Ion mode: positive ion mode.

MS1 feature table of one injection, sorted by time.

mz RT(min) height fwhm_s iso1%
112.966 10.52 1.4e1 3 -
159.964 10.53 9.8e0 5 -
694.385 10.54 4.2e1 6 -
110.016 10.54 3.4e1 16 -
115.964 10.54 2.4e1 4 -
497.312 10.54 1.5e1 4 -
142.984 10.54 9.1e0 4 -
111.521 10.55 2.0e1 6 -
114.968 10.55 1.5e1 4 -
112.959 10.56 2.1e1 3 -
113.014 10.56 1.6e1 10 -
145.952 10.57 1.2e1 6 -
186.958 10.60 4.8e1 11 -
367.138 10.60 1.9e1 5 -
730.277 10.60 5.0e1 11 -
694.400 10.61 4.2e1 3 46
139.987 10.62 3.7e1 12 -
700.345 10.63 3.8e1 3 -
159.960 10.63 1.1e1 4 -
157.998 10.63 1.0e1 4 -
141.955 10.64 4.7e1 7 -
286.626 10.64 1.1e1 4 -
114.972 10.64 9.4e0 8 -
540.305 10.65 1.7e1 12 -
144.977 10.65 9.3e0 5 -
110.018 10.66 3.0e1 12 -
111.517 10.66 2.3e1 14 -
477.278 10.66 3.5e1 17 -
100.007 10.66 1.0e1 9 -
701.344 10.68 1.1e1 5 -
112.960 10.69 1.7e1 9 -
101.068 10.69 1.3e1 2 -
112.517 10.69 1.3e1 11 -
243.884 10.69 1.2e1 4 -
100.506 10.71 3.3e1 11 -
141.962 10.71 5.6e1 4 -
694.389 10.71 5.3e1 7 -
521.313 10.72 1.4e1 6 -
171.995 10.72 1.0e1 4 -
367.141 10.73 1.9e1 4 -
128.951 10.74 4.7e1 29 -
354.270 10.75 3.0e1 10 -
186.957 10.77 5.2e1 6 -
241.883 10.77 2.6e1 5 -
140.996 10.79 2.0e1 7 -
478.279 10.79 9.1e0 5 -
112.514 10.80 1.5e1 4 -
117.955 10.81 1.3e1 7 -
540.292 10.82 1.2e1 4 -
157.082 10.82 1.7e1 8 -
165.986 10.82 1.4e1 3 -
139.986 10.83 4.5e1 5 -
258.890 10.86 1.0e1 4 -
130.964 10.88 3.8e1 17 -
115.965 10.88 2.3e1 23 -
139.990 10.88 3.5e1 6 -
277.216 10.88 2.5e1 6 -
111.980 10.88 2.1e1 2 -
159.961 10.88 1.0e1 3 -
186.961 10.89 4.8e1 6 -
184.979 10.89 2.6e1 5 -
143.959 10.89 2.6e1 9 -
101.068 10.89 1.0e1 7 -
145.932 10.90 1.3e1 4 -
169.976 10.91 1.6e1 4 -
158.004 10.91 1.2e1 5 -
140.997 10.92 2.0e1 4 -
138.974 10.93 9.1e0 6 -
139.987 10.94 4.0e1 7 -
143.962 10.95 2.4e1 4 -
115.962 10.95 2.2e1 3 -
112.962 10.98 1.6e1 8 -
141.958 10.99 5.4e1 6 -
243.884 10.99 1.3e1 4 -
241.888 11.00 2.9e1 3 -
125.973 11.01 1.3e1 4 -
333.246 11.04 2.2e1 4 -
157.078 11.04 1.4e1 6 -
186.960 11.04 5.3e1 4 -
100.508 11.04 4.4e1 19 -
139.987 11.08 3.6e1 9 -
113.012 11.08 1.9e1 15 -
112.961 11.10 1.4e1 4 -
277.211 11.10 4.3e1 12 -
111.985 11.10 1.9e1 4 -
112.515 11.10 1.6e1 11 -
158.001 11.10 1.3e1 2 -
110.016 11.11 3.1e1 15 -
143.956 11.11 3.0e1 8 -
577.269 11.11 2.5e1 4 -
527.248 11.11 1.3e1 5 -
159.964 11.11 1.2e1 11 -
277.215 11.13 3.1e1 5 -
479.289 11.13 1.8e1 4 -
494.318 11.13 1.2e1 8 -
140.996 11.14 1.8e1 8 -
115.962 11.15 3.0e1 12 -
184.984 11.15 3.4e1 20 -
505.267 11.15 1.0e1 3 -
154.983 11.16 1.9e1 5 -
